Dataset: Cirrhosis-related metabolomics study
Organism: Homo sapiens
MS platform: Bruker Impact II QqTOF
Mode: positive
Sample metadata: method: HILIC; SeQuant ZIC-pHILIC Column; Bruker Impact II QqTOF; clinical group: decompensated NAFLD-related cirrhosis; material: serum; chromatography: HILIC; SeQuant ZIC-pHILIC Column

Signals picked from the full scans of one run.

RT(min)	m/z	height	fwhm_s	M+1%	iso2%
9.36	128.074	2.6e3	15	-	-
9.41	209.097	4.5e4	12	12	-
9.41	192.070	1.6e4	12	14	-
9.41	223.098	1.4e4	12	-	-
9.41	229.123	5.9e3	18	15	-
9.41	685.305	4.4e3	12	79	-
9.41	94.068	4.4e3	12	-	-
9.41	704.586	4.3e3	38	37	-
9.41	456.338	4.2e3	21	31	-
9.41	619.759	4.2e3	12	75	-
9.41	312.172	4.1e3	15	-	-
9.41	161.097	2.6e3	15	-	-
9.46	118.090	4.7e5	9	6	-
9.46	72.084	1.7e5	9	-	-
9.46	175.112	6.3e4	9	-	-
9.46	134.085	9.0e3	9	-	-
9.46	112.079	5.3e3	15	-	-
9.46	426.364	3.4e3	24	40	-
9.46	398.334	3.2e3	15	35	-
9.46	147.081	3.1e3	21	-	-
9.46	400.348	3.0e3	12	-	-
9.46	424.349	2.7e3	23	-	-
9.51	182.086	1.4e6	12	9	-
9.51	205.102	7.1e5	12	-	-
9.51	188.075	3.8e5	12	-	-
9.51	165.059	2.9e5	12	-	-
9.51	136.079	2.2e5	12	9	-
9.51	585.278	7.0e4	12	38	-
9.51	601.226	6.4e4	12	-	-
9.51	146.085	1.9e4	12	-	-
9.51	370.301	1.7e4	9	-	-
9.51	146.064	1.6e4	9	-	-
9.51	368.286	1.4e4	12	-	-
9.51	118.069	7.1e3	9	-	-
9.51	258.116	6.8e3	9	-	-
9.51	410.196	5.0e3	15	-	-
9.51	143.085	4.0e3	15	-	-
9.51	148.050	2.8e3	12	-	-
9.51	241.160	2.7e3	18	-	-
9.56	114.070	7.7e5	9	-	-
